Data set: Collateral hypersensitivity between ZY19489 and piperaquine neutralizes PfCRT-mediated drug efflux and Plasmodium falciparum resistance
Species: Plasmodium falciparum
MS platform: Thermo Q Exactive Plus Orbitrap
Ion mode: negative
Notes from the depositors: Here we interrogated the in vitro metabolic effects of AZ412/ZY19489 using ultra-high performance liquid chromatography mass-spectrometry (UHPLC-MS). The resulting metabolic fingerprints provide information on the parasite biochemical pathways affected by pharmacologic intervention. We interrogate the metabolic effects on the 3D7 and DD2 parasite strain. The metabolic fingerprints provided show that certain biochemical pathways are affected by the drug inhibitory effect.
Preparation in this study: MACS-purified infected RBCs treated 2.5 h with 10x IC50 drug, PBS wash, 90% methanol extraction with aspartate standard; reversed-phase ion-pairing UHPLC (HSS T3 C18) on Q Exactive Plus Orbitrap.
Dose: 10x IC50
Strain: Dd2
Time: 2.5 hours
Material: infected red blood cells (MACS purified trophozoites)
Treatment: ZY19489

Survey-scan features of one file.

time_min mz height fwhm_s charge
7.87 207.048 1.1e5 4 -
7.87 217.052 7.8e4 4 -
7.87 182.029 7.4e4 5 -
7.87 148.046 6.5e4 5 -
7.88 114.024 5.4e5 5 1
7.88 173.026 4.6e5 5 -
7.88 190.053 3.6e5 5 1
7.88 201.038 2.8e5 4 1
7.88 146.983 2.6e5 5 -
7.88 172.030 1.2e5 5 -
7.88 160.027 1.1e5 5 -
7.88 132.035 1.0e5 5 -
7.88 191.037 8.0e4 6 -
7.88 160.042 6.8e4 5 -
7.89 133.031 4.6e5 5 -
7.89 171.027 2.9e5 5 -
7.89 189.058 2.2e5 5 -
7.89 183.025 1.7e5 5 -
7.89 224.040 9.0e4 5 -
7.89 148.980 8.2e4 5 -
7.89 159.028 7.6e4 5 -
7.90 205.030 1.7e5 6 -
7.90 225.037 1.3e5 4 -
7.92 204.034 1.1e5 7 -
7.92 202.038 8.3e4 6 -
7.93 268.983 1.2e5 9 -
7.93 228.965 1.0e5 9 -
7.94 199.038 5.6e5 5 1
7.94 94.981 1.0e5 5 -
7.98 164.012 2.3e5 5 -
7.98 166.009 8.7e4 5 -
7.99 111.004 1.5e5 38 -
7.99 126.020 1.5e5 5 -
8.00 123.007 9.4e4 25 -
8.01 181.072 1.6e5 126 -
8.03 85.008 7.4e4 27 -
8.06 131.010 8.9e4 26 -
8.06 209.059 8.8e4 27 -
8.06 110.008 7.9e4 38 -
8.07 156.011 6.9e4 35 -
8.09 152.019 6.2e5 80 -
8.09 154.015 3.2e5 57 -
8.09 116.973 1.3e5 38 -
8.09 211.074 1.1e5 29 -
8.09 157.007 8.7e4 39 -
8.09 174.021 7.1e4 36 -
8.11 155.011 4.2e5 58 -
8.11 151.023 1.7e5 82 -
8.12 175.017 8.5e4 36 -
8.13 165.018 7.7e4 63 -
8.13 195.043 7.2e4 43 -
8.14 325.116 7.4e4 8 -
8.15 121.011 1.4e5 66 -
8.16 105.019 1.9e5 61 -
8.16 153.018 8.7e4 61 -
8.17 173.022 7.8e4 59 -
8.18 167.031 7.5e4 57 -
8.19 133.009 7.7e4 81 -
8.20 116.929 1.2e5 102 -
8.20 194.095 6.7e4 46 -
8.23 163.061 4.8e5 126 -
8.23 129.015 9.0e4 52 -
8.23 108.012 7.3e4 69 -
8.24 101.005 1.6e5 83 -
8.25 290.044 7.6e4 8 -
8.28 334.034 4.7e5 8 1
8.28 211.001 2.1e5 8 -
8.30 229.012 1.8e5 22 -
8.30 249.055 9.3e4 6 -
8.30 110.985 8.9e4 7 -
8.31 109.009 1.5e5 69 -
8.38 325.116 6.5e4 8 -
8.39 146.027 8.3e4 118 -
8.40 178.973 1.0e5 71 -
8.46 99.045 1.1e5 96 -
8.46 199.018 9.8e4 70 -
8.46 185.043 7.1e4 61 -
8.47 158.082 1.2e5 103 -
8.51 157.012 6.4e4 30 -
8.52 133.051 7.8e4 11 -
8.52 107.013 7.6e4 72 -
8.57 175.098 1.5e5 85 -
8.57 159.011 1.3e5 97 -
8.58 175.042 4.9e5 76 -
8.58 176.037 3.9e5 97 -
8.58 161.026 7.5e4 44 -
8.59 174.046 1.1e5 77 -
8.59 198.022 9.4e4 75 -
8.60 150.056 7.3e4 89 -
8.66 119.035 2.0e5 8 -
8.67 205.053 7.4e4 84 -
8.67 160.061 6.5e4 8 -
8.68 328.059 2.4e5 7 1
8.72 119.035 1.8e5 10 -
8.72 260.187 7.2e4 371 -
8.73 161.026 7.4e4 4 -
8.82 171.006 6.9e4 10 -
8.84 151.020 1.4e5 69 -
8.85 197.022 1.2e5 74 -
8.85 161.026 7.2e4 9 -
